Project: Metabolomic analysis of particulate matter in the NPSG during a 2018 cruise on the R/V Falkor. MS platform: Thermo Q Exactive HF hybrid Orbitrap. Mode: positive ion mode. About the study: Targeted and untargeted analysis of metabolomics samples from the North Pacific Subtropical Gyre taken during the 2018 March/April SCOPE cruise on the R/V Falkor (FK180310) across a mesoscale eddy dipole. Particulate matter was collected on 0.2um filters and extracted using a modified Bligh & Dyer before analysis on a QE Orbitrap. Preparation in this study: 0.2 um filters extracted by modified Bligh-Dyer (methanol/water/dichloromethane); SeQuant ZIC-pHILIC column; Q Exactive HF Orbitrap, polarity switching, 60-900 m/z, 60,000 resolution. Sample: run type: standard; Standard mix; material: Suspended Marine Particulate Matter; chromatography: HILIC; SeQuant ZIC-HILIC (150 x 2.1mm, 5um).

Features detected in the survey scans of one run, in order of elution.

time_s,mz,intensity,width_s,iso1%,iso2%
1268,203.956,1.6e5,17,-,-
1268,144.928,1.6e5,16,-,-
1268,91.543,1.2e5,21,-,-
1268,123.117,9.7e4,93,-,-
1268,283.115,7.3e4,4,-,-
1268,205.144,6.9e4,90,-,-
1268,484.841,6.7e4,8,-,-
1268,138.983,5.2e4,6,-,-
1268,269.137,4.5e4,13,-,-
1269,161.999,2.4e5,19,-,-
1269,416.870,2.2e5,18,-,-
1269,75.100,1.7e5,553,-,-
1269,87.045,6.9e4,93,-,-
1269,458.827,5.8e4,9,-,-
1269,392.855,5.0e4,12,-,-
1270,140.082,5.1e4,269,-,-
1271,482.842,1.6e5,17,-,-
1271,189.957,9.4e4,8,-,-
1271,82.978,7.9e4,3,-,-
1272,229.950,1.3e5,18,-,-
1272,548.814,1.2e5,7,-,-
1272,588.806,8.4e4,11,-,-
1272,232.119,7.6e4,60,-,-
1272,271.115,6.1e4,10,-,-
1272,266.929,2.4e5,24,-,-
1272,160.965,2.1e5,18,-,-
1272,242.914,2.1e5,14,-,-
1272,212.074,1.1e5,10,-,-
1272,62.956,1.0e5,5,-,-
1272,586.785,7.5e4,5,-,-
1273,334.865,2.3e5,25,-,-
1273,505.838,1.1e5,7,-,-
1273,70.066,1.0e5,11,-,-
1273,163.978,8.9e4,10,-,-
1273,418.868,8.2e4,10,-,-
1273,90.526,8.0e4,14,-,-
1275,488.832,2.3e5,10,-,-
1275,438.865,2.2e5,20,-,-
1275,478.341,1.9e5,16,-,-
1275,212.033,1.2e5,16,-,-
